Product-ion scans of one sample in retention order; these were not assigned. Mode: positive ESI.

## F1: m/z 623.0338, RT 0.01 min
mz = 269.9391, 289.9421, 331.9551, 351.9602, 373.9641, 393.9696, 395.9647, 413.9759, 415.9711, 455.9876, 457.9825, 475.9946, 477.9890, 478.9899, 540.0067, 541.0089, 558.0161, 623.0295
Abundance = 6, 8, 14, 13, 5, 27, 7, 19, 16, 23, 8, 23, 44, 6, 100, 12, 33, 73

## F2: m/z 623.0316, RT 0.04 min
mz = 125.9936, 289.9433, 290.9276, 331.9531, 351.9606, 353.9551, 393.9684, 413.9784, 415.9714, 455.9851, 457.9828, 475.9942, 477.9889, 540.0070, 541.0052, 558.0169, 559.0214, 623.0328
Abundance = 6, 7, 5, 14, 11, 7, 23, 16, 14, 24, 6, 25, 40, 100, 12, 36, 5, 91

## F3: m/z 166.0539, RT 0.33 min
mz = 95.0462, 103.0541, 104.0560, 105.0580, 118.0674, 119.0510, 120.0798, 121.0847, 124.0474, 149.0152, 158.0062
Abundance = 14, 64, 13, 4, 4, 6, 100, 13, 5, 4, 4

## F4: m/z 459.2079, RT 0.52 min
mz = 116.0712, 120.0821, 130.0522, 136.0741, 147.1088, 148.0658, 166.0849, 167.0806, 169.0958, 185.0924, 186.0990, 187.1064, 213.0875, 217.1514, 245.1116, 246.1073, 313.1337, 360.1500
Abundance = 4, 5, 5, 5, 4, 6, 4, 4, 7, 14, 4, 8, 10, 5, 100, 12, 4, 4

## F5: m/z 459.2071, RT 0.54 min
mz = 130.0861, 168.0676, 169.0998, 173.1324, 175.1157, 185.0926, 187.1092, 201.1319, 213.0907, 219.1305, 227.1007, 229.1006, 230.1118, 231.1023, 245.1139, 246.1186, 247.1087, 360.1411
Abundance = 5, 5, 5, 5, 5, 17, 9, 4, 6, 5, 12, 5, 6, 6, 100, 22, 7, 7

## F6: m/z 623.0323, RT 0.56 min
mz = 269.9365, 289.9427, 291.9392, 331.9552, 351.9618, 353.9550, 393.9673, 395.9646, 413.9741, 415.9715, 455.9869, 457.9850, 475.9928, 477.9865, 540.0060, 541.0081, 558.0160, 623.0309
Abundance = 6, 7, 6, 9, 9, 5, 21, 5, 17, 11, 20, 7, 21, 34, 100, 13, 30, 86

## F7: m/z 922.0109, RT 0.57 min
mz = 104.1066, 147.1125, 175.1137, 183.0754, 258.1535, 265.0792, 266.0874, 280.0923, 296.0609, 326.1252, 418.0892, 526.1751, 631.2138, 677.9493, 747.1093, 789.8441, 790.0035, 922.0132
Abundance = 5, 3, 2, 2, 2, 3, 2, 4, 2, 2, 2, 2, 2, 2, 2, 2, 4, 100

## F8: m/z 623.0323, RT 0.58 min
mz = 269.9338, 289.9439, 290.9257, 331.9550, 351.9599, 353.9563, 393.9689, 413.9757, 415.9685, 455.9873, 457.9846, 475.9957, 477.9872, 478.9848, 540.0054, 541.0104, 558.0167, 623.0310
Abundance = 6, 10, 5, 18, 10, 6, 24, 14, 14, 21, 5, 29, 41, 6, 100, 13, 36, 96

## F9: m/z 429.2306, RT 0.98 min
mz = 114.0667, 120.0838, 132.1050, 150.0569, 152.0465, 159.0806, 166.0534, 169.0858, 171.1487, 187.1010, 213.0611, 213.0811, 215.1396, 216.1472, 229.0939, 235.1122, 244.1615, 260.1947
Abundance = 12, 10, 7, 10, 8, 7, 7, 8, 8, 10, 7, 9, 100, 10, 7, 7, 8, 10

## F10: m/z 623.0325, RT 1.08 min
mz = 269.9384, 287.9467, 289.9445, 331.9531, 333.9496, 351.9582, 393.9687, 413.9747, 415.9712, 455.9866, 457.9825, 475.9927, 477.9876, 478.9884, 540.0055, 541.0137, 558.0164, 623.0318
Abundance = 5, 6, 9, 12, 5, 9, 23, 14, 15, 22, 7, 25, 40, 6, 100, 13, 37, 95

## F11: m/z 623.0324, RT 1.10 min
mz = 125.9917, 289.9459, 290.9242, 331.9529, 351.9599, 393.9703, 395.9630, 413.9784, 415.9703, 455.9913, 457.9834, 475.9943, 477.9904, 478.9889, 540.0063, 541.0103, 558.0201, 623.0326
Abundance = 5, 8, 5, 13, 11, 22, 6, 15, 17, 25, 6, 24, 42, 6, 100, 12, 34, 91

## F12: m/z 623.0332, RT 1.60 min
mz = 289.9435, 290.9302, 331.9530, 351.9582, 353.9577, 393.9698, 395.9682, 413.9775, 415.9733, 455.9882, 457.9821, 475.9936, 477.9895, 478.9845, 540.0077, 541.0081, 558.0189, 623.0311
Abundance = 5, 5, 11, 9, 6, 26, 4, 15, 17, 20, 6, 23, 40, 5, 100, 13, 32, 87

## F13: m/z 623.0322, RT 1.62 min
mz = 289.9455, 290.9290, 329.9575, 331.9532, 351.9566, 353.9571, 393.9691, 413.9767, 415.9737, 455.9841, 457.9848, 475.9934, 477.9887, 540.0071, 541.0079, 558.0171, 559.0174, 623.0325
Abundance = 9, 4, 5, 11, 8, 5, 25, 15, 12, 21, 8, 22, 39, 100, 11, 30, 5, 88

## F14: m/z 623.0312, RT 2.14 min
mz = 269.9392, 289.9437, 290.9258, 331.9508, 351.9596, 352.9448, 353.9537, 393.9691, 413.9771, 415.9703, 455.9839, 457.9832, 475.9943, 477.9886, 540.0056, 541.0084, 558.0168, 623.0317
Abundance = 5, 6, 5, 13, 8, 4, 6, 21, 14, 12, 21, 7, 21, 36, 100, 11, 31, 83

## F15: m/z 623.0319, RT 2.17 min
mz = 269.9385, 289.9396, 291.9359, 329.9564, 331.9522, 351.9619, 353.9549, 393.9710, 413.9754, 415.9718, 455.9870, 457.9844, 475.9955, 477.9898, 540.0067, 541.0095, 558.0186, 623.0309
Abundance = 5, 8, 5, 6, 15, 9, 5, 22, 18, 16, 22, 6, 25, 39, 100, 12, 34, 94

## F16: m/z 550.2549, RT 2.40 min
mz = 120.0785, 153.1089, 171.1190, 175.0896, 186.0622, 187.1072, 188.0855, 188.1129, 203.1043, 215.1038, 235.1074, 236.1111, 263.1062, 264.1151, 270.1251, 288.1582, 318.1465, 440.2299
Abundance = 6, 7, 5, 6, 6, 100, 4, 17, 6, 5, 36, 13, 20, 6, 5, 8, 11, 5

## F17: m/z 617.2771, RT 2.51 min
mz = 125.9939, 155.0805, 156.0857, 203.0596, 229.1579, 231.0630, 256.1302, 274.0705, 274.1421, 275.1419, 337.1054, 393.9722, 423.1691, 441.1404, 476.0129, 477.9829, 540.0004, 558.0111
Abundance = 9, 21, 11, 10, 9, 12, 50, 11, 100, 16, 8, 11, 16, 8, 8, 22, 28, 15

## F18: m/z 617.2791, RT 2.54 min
mz = 155.0804, 159.0825, 201.1239, 203.0704, 231.0592, 256.1309, 274.1396, 275.1439, 337.0979, 393.9714, 413.9670, 415.9753, 423.1748, 455.9922, 475.9988, 477.9908, 540.0060, 557.9943
Abundance = 29, 13, 8, 11, 9, 50, 100, 22, 9, 10, 9, 7, 12, 8, 17, 15, 39, 9

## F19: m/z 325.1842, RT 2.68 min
mz = 97.0985, 124.1147, 132.0763, 133.0834, 136.0888, 138.1267, 151.1171, 152.0722, 152.1090, 153.0596, 166.1224, 169.1351, 182.0928, 183.0206, 183.1001, 194.1161, 195.1132, 247.0728
Abundance = 6, 4, 30, 4, 9, 6, 6, 4, 5, 4, 25, 6, 60, 4, 8, 100, 8, 4

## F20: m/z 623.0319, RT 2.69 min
mz = 289.9423, 290.9264, 309.9534, 331.9523, 333.9524, 351.9586, 353.9575, 393.9680, 413.9762, 415.9721, 455.9904, 457.9859, 475.9943, 477.9900, 540.0043, 541.0120, 558.0179, 623.0312
Abundance = 7, 6, 5, 10, 5, 8, 5, 22, 15, 18, 22, 6, 24, 41, 100, 12, 34, 100

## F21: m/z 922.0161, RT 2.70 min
mz = 171.1219, 258.1010, 283.1573, 300.9750, 301.0685, 302.0407, 302.0737, 302.1388, 303.0591, 318.1750, 362.1604, 494.2047, 644.0175, 677.9784, 723.3067, 764.4321, 789.9911, 922.0154
Abundance = 1, 1, 1, 2, 21, 2, 5, 1, 2, 2, 1, 1, 1, 2, 1, 1, 2, 100

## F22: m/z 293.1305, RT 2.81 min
mz = 110.0698, 114.0688, 120.0816, 129.1039, 136.0741, 147.1123, 154.0894, 175.1073, 182.0839, 202.0902, 203.0818, 246.1190, 248.9957, 254.1035, 254.1360, 256.1311, 275.0988, 283.0896
Abundance = 54, 45, 91, 100, 38, 65, 34, 58, 35, 72, 67, 44, 45, 36, 38, 48, 35, 38

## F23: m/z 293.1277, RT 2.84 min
mz = 95.0827, 121.0871, 129.1013, 147.0689, 147.1140, 150.0615, 155.0496, 169.1019, 175.1170, 178.0989, 181.0989, 190.0823, 202.0762, 208.1772, 213.0956, 270.1126, 277.1575, 288.1210
Abundance = 45, 41, 93, 73, 62, 45, 53, 45, 55, 51, 43, 58, 100, 39, 92, 58, 50, 38

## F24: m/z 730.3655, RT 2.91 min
mz = 155.0820, 199.1804, 229.1206, 231.0637, 256.1295, 274.1399, 275.1439, 316.1464, 326.1414, 344.1447, 345.1465, 387.2248, 411.2241, 429.2339, 430.2363, 441.1992, 457.2274, 730.3630
Abundance = 16, 5, 7, 8, 25, 100, 14, 6, 4, 36, 10, 9, 8, 23, 5, 5, 12, 24

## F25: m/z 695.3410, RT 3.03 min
mz = 136.0781, 146.0445, 146.0641, 147.0609, 171.1490, 175.0889, 199.1425, 215.1402, 237.0877, 245.0986, 245.1198, 263.1096, 272.1328, 316.1255, 334.1377, 335.1431, 488.2442, 497.1981
Abundance = 9, 10, 24, 9, 12, 17, 17, 11, 44, 7, 7, 9, 7, 9, 100, 16, 8, 15

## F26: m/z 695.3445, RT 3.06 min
mz = 120.0818, 136.0715, 146.0634, 171.1474, 199.1446, 200.1508, 215.1397, 231.0923, 233.1252, 237.0875, 261.1190, 272.1454, 316.1292, 334.1376, 335.0958, 335.1437, 378.1542, 497.2001
Abundance = 14, 9, 16, 21, 20, 9, 30, 17, 9, 40, 9, 12, 13, 100, 8, 20, 9, 12

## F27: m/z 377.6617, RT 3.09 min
mz = 120.0844, 132.1045, 187.1423, 217.0852, 233.1534, 245.1196, 250.0672, 253.0481, 257.0471, 277.0600, 278.0600, 279.0750, 280.0738, 295.0257, 295.0706, 341.0201, 342.0236, 359.0547
Abundance = 12, 6, 30, 7, 7, 12, 7, 8, 9, 88, 16, 10, 7, 10, 32, 100, 22, 7

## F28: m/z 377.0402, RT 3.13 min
mz = 229.0574, 249.0640, 253.0582, 256.1432, 257.0497, 261.0479, 277.0575, 278.0625, 279.0741, 281.0521, 295.0682, 296.0638, 311.0554, 341.0192, 342.0215, 343.0207, 377.0399
Abundance = 3, 7, 2, 7, 9, 2, 100, 15, 8, 3, 22, 2, 3, 44, 4, 3, 27

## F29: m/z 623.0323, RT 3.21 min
mz = 287.9502, 289.9456, 331.9525, 351.9539, 353.9580, 373.9664, 393.9694, 413.9764, 415.9701, 455.9877, 457.9882, 475.9920, 477.9915, 478.9863, 540.0062, 541.0064, 558.0170, 623.0322
Abundance = 5, 10, 14, 10, 5, 7, 23, 12, 17, 24, 8, 25, 42, 6, 100, 13, 35, 95

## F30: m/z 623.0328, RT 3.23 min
mz = 125.9925, 289.9473, 331.9529, 333.9467, 351.9599, 353.9582, 393.9674, 413.9778, 415.9707, 455.9869, 457.9863, 475.9940, 477.9884, 478.9881, 540.0054, 541.0070, 558.0179, 623.0315
Abundance = 6, 6, 17, 5, 11, 7, 24, 15, 15, 21, 7, 26, 46, 5, 100, 9, 35, 96

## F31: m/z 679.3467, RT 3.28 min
mz = 136.0755, 155.0741, 171.1511, 175.0811, 199.1435, 203.0754, 217.1237, 221.0909, 233.1314, 254.1411, 256.1458, 300.1264, 318.0995, 318.1454, 319.1206, 319.1478, 481.2019, 622.0135
Abundance = 30, 7, 15, 9, 17, 12, 8, 23, 7, 7, 7, 7, 13, 100, 7, 9, 11, 13

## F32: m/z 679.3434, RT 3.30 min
mz = 136.0744, 155.0809, 171.1483, 199.1441, 203.0639, 203.0869, 204.0652, 221.0947, 233.1214, 254.1519, 256.1418, 261.1218, 300.1354, 318.1459, 319.1191, 319.1481, 481.2071, 622.0274
Abundance = 15, 15, 12, 40, 13, 13, 9, 51, 9, 15, 13, 10, 22, 100, 16, 24, 21, 30

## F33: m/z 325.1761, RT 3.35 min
mz = 126.0921, 130.0482, 136.0758, 137.0817, 140.0740, 155.0840, 161.0637, 164.0719, 165.0707, 166.0750, 182.0818, 183.0910, 233.0338, 263.1404
Abundance = 7, 2, 47, 3, 3, 2, 2, 100, 11, 3, 9, 2, 3, 2

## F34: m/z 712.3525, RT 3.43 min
mz = 127.0871, 155.0818, 159.0764, 177.0871, 211.1101, 256.1289, 257.1292, 274.1382, 275.1417, 276.1404, 326.1357, 387.2238, 393.2037, 411.2181, 439.2129
Abundance = 2, 19, 6, 3, 17, 32, 6, 100, 12, 3, 15, 4, 2, 4, 5

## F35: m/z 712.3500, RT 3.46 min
mz = 127.0848, 155.0805, 173.0809, 177.0914, 211.1062, 217.1009, 229.1583, 235.1169, 247.1255, 256.1271, 257.1252, 274.1374, 275.1454, 284.1048, 326.1344, 387.2278, 454.1427, 486.2466
Abundance = 4, 17, 5, 4, 7, 5, 6, 4, 4, 23, 5, 100, 15, 7, 13, 7, 4, 7

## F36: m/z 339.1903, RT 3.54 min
mz = 126.0882, 136.0323, 136.0745, 137.0768, 164.0095, 164.0712, 165.0732, 182.0816, 213.0961
Abundance = 2, 2, 45, 3, 3, 100, 12, 17, 2

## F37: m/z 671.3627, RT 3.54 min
mz = 136.0468, 147.0842, 164.0687, 182.0813, 183.1448, 185.0738, 185.0906, 201.1259, 213.0870, 215.1078, 229.1207, 229.1548, 230.1189, 230.1577, 306.1440, 328.1733, 344.1791, 376.1640
Abundance = 5, 6, 7, 13, 5, 6, 8, 100, 11, 8, 52, 82, 9, 21, 6, 5, 24, 5

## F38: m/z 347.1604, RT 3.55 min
mz = 107.0510, 143.0855, 157.1028, 173.0589, 183.1541, 188.0707, 197.0781, 201.1367, 222.9960, 225.0953, 241.1584, 253.0776, 267.1031, 267.9902, 285.1038, 295.0968, 296.0689, 296.1024
Abundance = 8, 7, 7, 9, 9, 9, 9, 8, 8, 11, 9, 15, 59, 7, 14, 100, 11, 14

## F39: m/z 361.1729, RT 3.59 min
mz = 105.0374, 126.0323, 146.0848, 148.0531, 152.9983, 167.0112, 172.0760, 173.1133, 175.0793, 175.1081, 182.0801, 185.0677, 197.1144, 200.1877, 204.0631, 232.1077, 276.0505, 361.1743
Abundance = 8, 7, 9, 11, 7, 8, 9, 8, 10, 8, 7, 8, 7, 8, 100, 9, 7, 57

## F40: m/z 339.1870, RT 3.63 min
mz = 136.0755, 137.0788, 164.0715, 165.0725, 182.0824, 183.0779
Abundance = 44, 4, 100, 10, 13, 2

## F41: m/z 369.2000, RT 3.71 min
mz = 120.0767, 152.0714, 154.0736, 158.0614, 166.0828, 170.0478, 173.1353, 194.0428, 194.0830, 195.0822, 212.0928, 217.1258, 229.0621, 270.9852, 280.0744, 321.1345, 352.1968, 367.1797
Abundance = 4, 50, 4, 4, 6, 5, 5, 11, 100, 9, 15, 4, 4, 5, 4, 5, 4, 4

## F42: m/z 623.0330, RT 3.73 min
mz = 289.9381, 331.9536, 351.9596, 353.9548, 373.9640, 393.9706, 395.9681, 413.9740, 415.9725, 455.9862, 457.9825, 475.9921, 477.9885, 478.9837, 540.0067, 541.0088, 558.0149, 623.0341
Abundance = 6, 13, 10, 6, 6, 22, 5, 15, 16, 20, 7, 22, 43, 6, 100, 14, 29, 93

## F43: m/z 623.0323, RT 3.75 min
mz = 287.9498, 289.9450, 291.9376, 331.9525, 351.9600, 373.9654, 393.9698, 413.9777, 415.9752, 455.9895, 457.9828, 475.9959, 477.9875, 478.9888, 540.0071, 541.0065, 558.0143, 623.0330
Abundance = 6, 5, 6, 13, 10, 6, 23, 17, 15, 20, 8, 24, 37, 6, 100, 14, 28, 88

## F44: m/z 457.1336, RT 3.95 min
mz = 107.0423, 119.0922, 130.1000, 149.0328, 225.1657, 229.0625, 230.0668, 236.0265, 236.0854, 254.0904, 255.2132, 257.0518, 264.0245, 264.0757, 282.0860, 283.0884, 369.1938, 392.2101
Abundance = 3, 3, 4, 3, 5, 8, 3, 4, 18, 9, 3, 8, 3, 6, 100, 16, 4, 3

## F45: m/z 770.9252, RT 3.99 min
mz = 259.1422, 319.2433, 337.2530, 338.2560, 460.2509, 462.2654, 463.2696, 464.2671, 478.2607, 479.2621, 480.2766, 481.2806, 482.2784, 496.2713, 498.2864, 499.2910, 514.2837, 516.3009
Abundance = 4, 3, 16, 3, 5, 100, 27, 7, 10, 3, 43, 12, 3, 9, 29, 7, 7, 12

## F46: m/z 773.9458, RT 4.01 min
mz = 319.2417, 337.2515, 338.2546, 462.2660, 463.2693, 464.2676, 480.2758, 481.2805, 482.2781, 498.2865, 499.2904, 500.2885, 516.2973, 517.3005
Abundance = 2, 14, 4, 100, 29, 8, 42, 13, 4, 29, 9, 3, 11, 3

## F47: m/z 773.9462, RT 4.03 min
mz = 319.2400, 337.2514, 338.2545, 462.2656, 463.2692, 464.2671, 480.2759, 481.2796, 482.2790, 498.2867, 499.2913, 500.2848, 516.2972, 517.3032
Abundance = 2, 15, 4, 100, 30, 8, 44, 13, 4, 29, 9, 2, 11, 4

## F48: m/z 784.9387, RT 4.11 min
mz = 319.2417, 337.2516, 395.2546, 413.2657, 462.2661, 463.2715, 464.2684, 480.2764, 481.2804, 498.2881, 499.2866, 502.2608, 516.3010, 520.2703, 521.2698, 538.2812, 539.2844, 540.2814
Abundance = 3, 17, 5, 8, 81, 31, 9, 30, 10, 21, 7, 9, 8, 23, 6, 100, 31, 8

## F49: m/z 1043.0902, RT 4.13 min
mz = 462.2666, 463.2673, 464.2689, 480.2784, 481.2804, 482.2750, 498.2874, 499.2921, 500.2872, 516.2980, 517.3029, 538.2802, 539.2834, 540.2744, 1031.5939, 1032.5983, 1033.5975, 1034.6007
Abundance = 73, 21, 7, 75, 23, 6, 85, 25, 8, 58, 18, 100, 30, 9, 53, 36, 16, 7

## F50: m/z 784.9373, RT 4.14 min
mz = 337.2506, 395.2533, 413.2671, 462.2661, 463.2719, 464.2680, 480.2779, 481.2796, 484.2522, 498.2910, 499.2942, 502.2626, 516.2997, 520.2701, 521.2768, 538.2798, 539.2845, 540.2844
Abundance = 12, 6, 8, 99, 28, 9, 39, 12, 4, 22, 7, 11, 8, 20, 6, 100, 30, 10

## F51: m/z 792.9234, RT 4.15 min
mz = 337.2547, 338.2492, 462.2649, 463.2632, 464.2709, 480.2755, 481.2794, 482.2849, 498.2846, 499.2923, 500.2159, 501.2108, 516.2988, 518.2183, 520.2679, 538.2795, 539.2770, 554.2415
Abundance = 18, 4, 100, 33, 8, 32, 10, 5, 13, 6, 15, 4, 5, 6, 4, 14, 6, 5

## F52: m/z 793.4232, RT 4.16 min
mz = 337.2507, 338.2585, 462.1587, 462.2660, 463.2709, 464.2655, 480.2744, 481.2765, 498.2898, 499.2922, 500.2176, 501.2143, 516.2938, 518.2242, 538.2834, 539.2793, 554.2422, 560.2618
Abundance = 24, 7, 5, 100, 38, 12, 35, 10, 17, 5, 14, 6, 7, 6, 20, 5, 9, 4

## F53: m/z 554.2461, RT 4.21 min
mz = 148.0087, 184.0451, 184.0703, 207.0653, 241.1976, 411.2366, 484.2425, 485.2511, 500.2052, 518.0908, 518.2325, 519.2342, 536.2354, 536.2961, 537.2331, 538.2694, 539.2292, 554.2461
Abundance = 1, 2, 4, 1, 1, 1, 1, 1, 3, 1, 6, 1, 12, 1, 5, 1, 1, 100

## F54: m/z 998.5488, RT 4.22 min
mz = 227.1395, 308.1206, 319.1923, 319.2264, 337.2520, 338.2195, 338.2607, 462.2672, 463.2668, 464.2579, 480.2084, 480.2817, 481.2755, 482.2641, 498.2866, 499.2900, 516.2648, 517.2897
Abundance = 4, 3, 3, 4, 27, 3, 5, 100, 37, 10, 6, 36, 12, 3, 16, 6, 5, 3

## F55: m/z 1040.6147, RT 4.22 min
mz = 462.2665, 463.2683, 464.2657, 480.2777, 481.2795, 482.2778, 498.2894, 499.2901, 500.2857, 516.2961, 517.3010, 520.2698, 538.2795, 539.2866, 540.2803, 1031.5930, 1032.5969, 1033.5950
Abundance = 74, 23, 8, 69, 22, 9, 84, 27, 11, 52, 17, 8, 100, 34, 10, 60, 37, 13

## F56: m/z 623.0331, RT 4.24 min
mz = 269.9354, 287.9507, 289.9427, 290.9274, 331.9517, 351.9616, 353.9568, 393.9703, 413.9764, 415.9735, 455.9865, 457.9824, 475.9934, 477.9888, 540.0057, 541.0101, 558.0176, 623.0319
Abundance = 5, 5, 7, 5, 13, 9, 6, 25, 16, 15, 22, 6, 25, 38, 100, 11, 37, 95

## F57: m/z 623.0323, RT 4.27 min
mz = 289.9416, 290.9301, 331.9551, 333.9495, 351.9591, 373.9648, 393.9693, 413.9768, 415.9710, 455.9866, 457.9843, 475.9918, 477.9897, 478.9877, 540.0060, 541.0074, 558.0160, 623.0322
Abundance = 7, 5, 11, 5, 9, 5, 22, 15, 13, 20, 6, 22, 39, 5, 100, 12, 32, 95

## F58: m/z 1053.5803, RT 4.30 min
mz = 462.2649, 463.2727, 480.2793, 481.2784, 498.2856, 499.2929, 500.2870, 516.2945, 517.2986, 520.2736, 538.1635, 538.2784, 539.2866, 540.2875, 1031.5906, 1032.6024, 1051.5383, 1053.5723
Abundance = 47, 11, 35, 16, 38, 14, 6, 22, 9, 11, 6, 100, 40, 11, 12, 8, 7, 22

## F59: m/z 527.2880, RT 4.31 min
mz = 126.0210, 148.0031, 209.1325, 227.1396, 319.2399, 337.2493, 338.2500, 395.2541, 413.2573, 462.2609, 463.2686, 480.2746, 484.2482, 502.2548, 503.2581, 520.2369, 520.2762, 521.2800
Abundance = 14, 58, 12, 15, 20, 47, 13, 27, 27, 100, 51, 25, 39, 36, 16, 22, 25, 13

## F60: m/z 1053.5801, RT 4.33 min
mz = 462.2647, 463.2681, 480.2729, 481.2741, 498.2877, 499.2850, 500.2869, 516.3054, 517.2926, 520.2689, 538.2770, 539.2830, 540.2868, 560.2694, 1031.5861, 1032.5945, 1033.5845, 1053.5796
Abundance = 26, 10, 18, 8, 23, 9, 4, 16, 9, 8, 100, 39, 10, 7, 9, 6, 5, 15

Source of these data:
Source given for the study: animalia
Acquired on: maXis
Preparation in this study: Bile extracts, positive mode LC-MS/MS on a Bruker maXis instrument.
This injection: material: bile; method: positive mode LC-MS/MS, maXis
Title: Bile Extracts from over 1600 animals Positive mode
